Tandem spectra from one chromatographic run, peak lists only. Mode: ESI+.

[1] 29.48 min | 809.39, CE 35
396.36:261
583.31:88
629.24:83
630.04:167
680.02:372
681.27:135
685.74:105
697.46:115
750.73:143
755.92:110
760.00:258
763.12:197
765.26:82
780.24:1000
781.48:680
790.35:294
791.43:494
792.31:243

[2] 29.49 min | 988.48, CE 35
437.31:727
651.44:588
696.74:133
706.27:115
745.30:200
763.39:386
850.54:115
859.19:115
908.78:130
910.88:487
928.66:588
953.06:179
965.95:462
966.83:1000
969.97:473

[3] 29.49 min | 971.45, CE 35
434.24:95
470.04:174
545.07:72
584.70:54
597.29:261
657.58:76
680.66:54
705.54:86
799.28:245
821.17:1000
838.63:421
891.36:83
908.04:101
952.98:130

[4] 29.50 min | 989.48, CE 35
427.33:104
440.32:266
464.45:103
613.91:323
670.61:135
680.72:119
694.22:282
697.33:267
698.15:261
808.53:163
811.10:1000
812.09:658
960.64:310
972.88:385

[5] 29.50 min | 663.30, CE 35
401.14:51
448.23:166
474.09:120
491.97:98
506.10:221
587.12:44
595.16:70
613.25:160
627.19:122
630.67:61
631.27:1000
645.13:40

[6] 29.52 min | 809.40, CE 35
379.35:125
399.45:92
492.15:85
507.49:75
653.45:82
665.24:67
673.89:93
680.55:77
681.37:230
718.97:88
720.31:67
770.05:97
777.28:87
780.41:1000
781.43:635
790.20:187
791.10:559
792.17:89

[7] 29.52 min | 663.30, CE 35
401.21:44
448.23:161
474.23:137
492.11:87
506.08:216
587.26:49
595.19:67
603.21:38
613.20:180
627.21:95
631.12:1000
645.21:42

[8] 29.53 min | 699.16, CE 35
260.06:89
314.11:49
331.09:65
332.08:38
347.20:1000
353.01:149

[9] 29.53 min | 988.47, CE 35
408.68:384
431.05:97
437.32:435
453.36:264
455.63:313
664.19:81
668.97:424
693.37:255
791.20:355
882.29:291
906.79:933
962.53:1000
967.44:637

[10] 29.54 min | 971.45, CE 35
443.01:185
482.38:177
660.35:262
670.25:392
675.15:209
735.58:106
777.20:273
783.81:573
801.84:267
882.80:396
899.65:387
913.48:109
915.67:1000
917.80:875
923.33:759
925.34:347
927.35:127
953.98:441

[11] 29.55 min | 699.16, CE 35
260.15:84
314.07:45
331.08:58
332.13:43
347.11:1000
353.07:148

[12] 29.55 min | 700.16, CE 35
260.09:98
261.05:79
314.04:50
315.15:44
331.07:41
332.05:71
333.15:34
347.14:1000
348.13:938
353.03:156
353.98:133

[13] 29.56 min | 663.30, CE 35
401.13:39
448.20:179
474.13:137
492.03:96
506.18:209
571.14:33
587.25:36
595.11:55
613.16:157
627.13:78
631.16:1000
645.24:36

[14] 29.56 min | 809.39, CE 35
375.94:106
397.38:104
499.05:113
553.67:181
663.36:85
664.25:84
680.36:579
681.28:158
685.59:117
697.43:260
735.30:139
770.80:113
774.07:95
780.37:1000
781.39:344
790.35:91
791.42:490
792.36:336

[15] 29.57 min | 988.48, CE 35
347.39:234
450.97:875
605.98:235
745.04:748
800.39:435
824.65:1000
826.43:211
832.04:913
944.05:288
956.45:461

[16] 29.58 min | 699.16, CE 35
260.08:93
314.12:56
331.06:69
332.20:33
347.08:1000
353.04:140

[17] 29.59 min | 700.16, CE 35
260.06:100
261.20:76
314.09:52
315.18:43
316.92:34
331.07:73
332.05:88
333.11:41
347.14:1000
348.10:960
353.02:161
354.10:142

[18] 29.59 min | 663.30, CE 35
401.13:40
448.21:154
474.14:113
491.94:94
506.19:212
571.24:33
587.25:46
595.15:51
613.19:159
627.11:87
631.15:1000

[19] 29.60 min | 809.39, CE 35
549.33:118
552.44:69
664.27:117
679.08:267
680.21:310
735.49:88
741.82:71
748.42:71
749.48:69
762.09:69
764.21:81
767.53:78
773.28:77
780.37:1000
781.38:295
790.26:255
791.27:462
792.24:156

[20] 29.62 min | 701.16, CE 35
260.12:108
261.15:85
262.22:69
288.92:36
299.14:38
314.13:64
315.05:56
316.04:53
331.20:46
332.10:94
333.08:104
334.19:48
347.06:959
348.08:970
349.10:1000
353.11:145
354.06:166
354.98:130

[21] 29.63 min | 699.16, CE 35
260.06:85
313.99:57
331.11:58
332.17:40
347.08:1000
353.00:153

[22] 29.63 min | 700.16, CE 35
260.15:104
261.11:71
314.14:57
315.15:63
331.07:66
332.07:92
333.13:38
347.15:933
348.12:1000
353.10:168
354.13:131

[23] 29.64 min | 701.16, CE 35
260.10:107
261.09:63
262.11:63
299.03:34
314.08:55
315.18:55
316.06:46
331.08:68
332.11:92
333.11:83
334.14:34
347.06:1000
348.10:829
349.12:878
353.04:126
354.07:130
355.12:137

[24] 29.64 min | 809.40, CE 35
379.08:203
396.23:72
551.91:96
583.34:76
664.49:77
680.21:360
685.70:112
697.23:89
715.72:88
724.12:89
735.46:90
743.76:101
766.64:74
774.20:250
780.33:1000
781.43:626
791.43:313
792.36:163

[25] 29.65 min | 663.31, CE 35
401.21:46
448.21:154
474.23:112
492.04:96
506.13:189
571.24:38
587.21:49
595.26:55
613.10:169
627.12:87
631.16:1000
645.16:33

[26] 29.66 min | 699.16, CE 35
260.05:72
314.06:51
331.04:58
332.11:31
347.10:1000
352.98:141

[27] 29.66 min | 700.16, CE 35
260.14:90
261.24:70
314.04:56
315.06:45
331.11:69
332.11:93
333.09:35
334.92:34
347.13:1000
348.22:995
353.01:150
354.03:141

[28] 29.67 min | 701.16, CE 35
260.08:130
261.10:94
262.20:65
299.02:34
314.14:50
315.14:62
316.23:50
331.01:68
332.06:105
333.08:97
334.15:44
347.15:1000
348.10:955
349.15:958
353.02:139
354.06:138
355.05:125

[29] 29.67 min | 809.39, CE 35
378.99:167
527.68:44
535.31:85
583.43:66
663.38:45
678.55:112
680.40:275
681.25:165
697.34:55
698.49:63
699.36:51
760.64:103
774.35:141
780.48:1000
781.55:106
790.59:241
791.55:216
792.26:171

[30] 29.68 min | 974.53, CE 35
595.40:137
794.45:100
812.46:351
930.69:637
938.47:1000

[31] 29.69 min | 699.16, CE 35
260.05:101
314.06:43
331.04:60
332.15:35
347.13:1000
352.98:142

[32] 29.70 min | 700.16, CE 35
260.08:96
261.14:73
314.11:59
315.12:46
331.05:53
332.07:105
333.13:43
347.14:1000
348.12:967
352.99:167
354.15:137

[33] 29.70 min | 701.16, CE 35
260.06:111
261.09:101
262.06:37
314.07:67
315.10:36
316.09:42
330.99:63
331.99:83
333.06:89
334.10:34
335.17:43
347.15:1000
348.15:875
349.12:881
353.03:138
354.09:123
355.14:118

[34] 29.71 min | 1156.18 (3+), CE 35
1079.52:171
1083.54:376
1084.43:225
1088.62:167
1089.95:171
1093.75:859
1106.96:274
1108.68:235
1111.95:387
1117.58:603
1123.31:1000
1126.81:804
1132.18:195
1135.76:400
1141.30:342
1395.15:191
1467.53:184
1502.43:521

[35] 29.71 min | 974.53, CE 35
569.32:257
738.21:204
827.48:269
843.23:149
899.12:1000
938.30:500

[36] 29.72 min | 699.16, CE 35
260.08:89
314.09:41
331.10:63
332.14:37
347.08:1000
353.05:136

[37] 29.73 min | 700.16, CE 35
260.07:101
261.15:75
314.02:51
315.09:54
330.98:65
332.03:95
333.12:42
336.12:36
347.15:1000
348.13:929
353.02:142
354.03:130

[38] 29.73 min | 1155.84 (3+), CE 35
1055.97:233
1070.59:194
1078.20:215
1079.49:248
1085.91:217
1094.10:229
1102.26:230
1108.18:300
1113.96:327
1117.49:633
1121.32:243
1123.01:667
1123.63:766
1126.63:1000
1132.92:212
1135.36:338
1140.99:311
1502.20:270

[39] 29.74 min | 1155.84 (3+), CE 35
1016.20:273
1017.40:276
1029.50:341
1083.91:331
1093.09:941
1099.45:470
1111.14:581
1113.45:364
1116.86:366
1120.37:289
1126.01:432
1127.39:343
1132.23:324
1134.89:1000
1135.70:309
1395.06:772
1631.14:357
1639.16:427

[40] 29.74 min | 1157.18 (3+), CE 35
1037.08:143
1068.76:129
1084.89:167
1094.31:458
1109.06:167
1111.98:158
1117.84:468
1118.82:191
1121.28:303
1123.66:1000
1127.06:690
1128.17:122
1132.75:143
1135.85:354
1141.67:346
1396.24:223
1502.46:133
1503.15:196

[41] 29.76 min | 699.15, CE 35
260.11:80
314.07:52
331.05:51
332.16:40
347.09:1000
353.02:142

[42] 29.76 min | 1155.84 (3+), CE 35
1073.46:164
1079.80:172
1087.62:166
1094.16:305
1103.20:204
1108.51:215
1111.54:230
1117.38:486
1118.54:220
1121.03:242
1123.20:1000
1126.65:713
1132.03:165
1135.45:219
1141.24:320
1395.47:190
1493.26:148
1502.38:615

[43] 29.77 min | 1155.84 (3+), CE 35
1050.64:286
1073.52:377
1076.35:515
1087.49:531
1093.16:640
1093.92:284
1107.27:555
1111.16:532
1112.47:625
1115.02:492
1116.91:1000
1120.22:522
1122.89:915
1126.33:881
1132.30:337
1135.24:694
1137.84:330
1639.68:674

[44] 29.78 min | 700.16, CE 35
260.09:117
261.09:71
314.09:56
315.18:35
330.99:64
332.08:95
333.13:40
347.14:1000
348.13:993
353.05:147
354.11:162

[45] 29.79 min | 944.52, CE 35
604.56:65
620.22:134
638.08:71
829.47:123
837.37:162
847.62:1000
907.05:326
927.25:44
930.08:182
930.71:715
931.97:97
938.65:317

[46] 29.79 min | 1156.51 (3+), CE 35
1031.51:270
1068.40:369
1080.13:318
1094.00:450
1108.39:230
1111.32:248
1116.97:264
1117.76:615
1120.63:224
1121.27:248
1123.06:1000
1126.67:850
1132.37:360
1141.40:562
1395.31:227
1501.92:454
1502.54:482
1684.41:233

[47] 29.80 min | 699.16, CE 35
260.11:95
314.09:38
331.08:61
332.06:41
347.09:1000
353.07:158

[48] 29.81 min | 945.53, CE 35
541.34:1000
624.15:269
673.39:643
811.34:899

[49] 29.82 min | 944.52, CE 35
515.99:362
776.84:1000
781.99:394
871.06:811

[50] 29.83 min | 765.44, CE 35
363.36:199
405.02:267
433.68:181
478.98:339
487.54:421
550.17:432
555.10:450
603.54:1000
613.21:246
662.92:306
711.27:971
733.05:228
747.16:883

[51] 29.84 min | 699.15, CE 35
260.06:83
314.16:46
331.06:82
332.16:40
335.11:33
347.07:1000
352.99:152

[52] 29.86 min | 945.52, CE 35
588.20:94
689.54:373
811.42:220
842.76:914
854.34:124
868.37:700
900.38:389
904.81:1000
928.23:812

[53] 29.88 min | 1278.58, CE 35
1250.46:277
1254.20:1000

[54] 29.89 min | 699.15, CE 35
260.11:67
314.13:50
331.15:54
332.16:35
347.05:1000
353.11:133

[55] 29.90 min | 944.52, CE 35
551.68:778
559.92:795
620.41:734
688.55:261
713.45:312
754.28:562
769.38:1000
805.42:975

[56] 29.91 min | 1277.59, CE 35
754.15:1000
919.32:605
1179.20:446

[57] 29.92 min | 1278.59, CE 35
1115.34:304
1232.29:1000

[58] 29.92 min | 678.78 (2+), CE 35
351.15:338
358.86:870
429.62:456
431.31:600
459.84:596
465.24:321
507.63:578
522.25:328
597.43:372
630.22:696
642.13:383
645.26:447
646.05:631
660.44:690
661.38:1000
782.31:894
889.16:743
1043.88:921

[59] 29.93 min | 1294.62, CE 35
669.01:576
812.61:247
972.21:1000

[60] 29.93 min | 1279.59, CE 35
802.63:459
810.94:241
811.89:548
1251.06:546
1252.02:1000
1252.72:783
1255.55:624

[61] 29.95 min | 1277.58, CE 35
1192.96:183
1248.83:1000

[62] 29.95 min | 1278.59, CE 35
591.13:798
638.47:925
1116.13:1000

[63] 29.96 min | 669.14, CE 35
230.13:53
241.14:36
258.94:32
269.09:97
305.17:36
314.12:51
323.04:128
331.06:47
332.10:42
347.19:1000

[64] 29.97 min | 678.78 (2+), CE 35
314.16:637
359.20:444
384.39:390
457.76:563
464.27:271
490.24:449
497.21:325
538.85:448
547.26:277
629.18:372
633.46:350
634.57:313
642.10:378
645.89:415
647.38:906
651.79:358
660.11:1000
660.90:638

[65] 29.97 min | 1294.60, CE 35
745.30:250
829.30:494
925.93:394
981.44:132
1076.53:1000
1205.46:403
1271.85:621

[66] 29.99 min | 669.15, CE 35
230.12:50
259.07:35
269.07:90
305.06:41
314.00:37
323.12:151
331.08:44
332.21:43
347.07:1000

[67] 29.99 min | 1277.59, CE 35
1115.53:262
1221.29:569
1229.06:1000
1245.83:534

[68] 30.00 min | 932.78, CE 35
748.17:297
766.74:269
799.74:276
809.74:148
823.19:143
828.37:321
837.35:476
855.32:192
860.03:312
861.18:1000
861.94:166
865.67:161
880.41:188
884.69:348
893.51:208
898.61:832
899.36:494
919.15:185

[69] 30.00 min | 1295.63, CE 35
830.17:1000
872.81:401
971.36:575

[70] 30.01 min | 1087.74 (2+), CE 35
837.25:78
845.94:91
860.77:84
865.87:119
917.88:81
1013.66:102
1028.78:114
1189.80:66
1195.15:115
1236.57:68
1257.11:351
1257.77:78
1270.46:199
1276.31:1000
1277.70:139
1313.74:261
1337.69:243
1427.17:77

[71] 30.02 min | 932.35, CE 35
372.10:64
468.27:89
640.36:131
686.61:229
688.01:323
699.34:404
748.28:170
760.53:99
765.99:170
802.12:463
827.85:278
829.74:106
836.82:621
854.30:66
860.67:1000
898.62:525
911.03:752
918.24:399

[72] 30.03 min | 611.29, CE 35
195.15:144
196.16:92
366.19:61
367.20:106
369.19:72
370.06:94
397.17:314
398.23:661
399.21:923
436.14:73
437.14:73
438.07:111
448.21:234
449.22:655
450.18:1000
566.21:57
579.19:577
594.35:54

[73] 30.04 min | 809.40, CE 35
392.88:79
521.43:55
553.46:59
664.88:101
679.79:75
680.88:139
697.18:50
698.30:118
736.91:58
741.84:88
742.90:49
744.36:55
763.23:159
780.42:1000
781.51:215
790.69:498
791.44:152
792.37:122

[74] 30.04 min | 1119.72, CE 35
597.38:219
639.56:296
870.59:177
970.04:1000
990.25:418
1083.28:782

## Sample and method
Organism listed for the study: Spinacia oleracea
MS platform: LTQ-FT (Thermo Fisher Scientific)
Sample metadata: cultivar: Nihon; tissue: leaf; organism: Spinacia oleracea
Title: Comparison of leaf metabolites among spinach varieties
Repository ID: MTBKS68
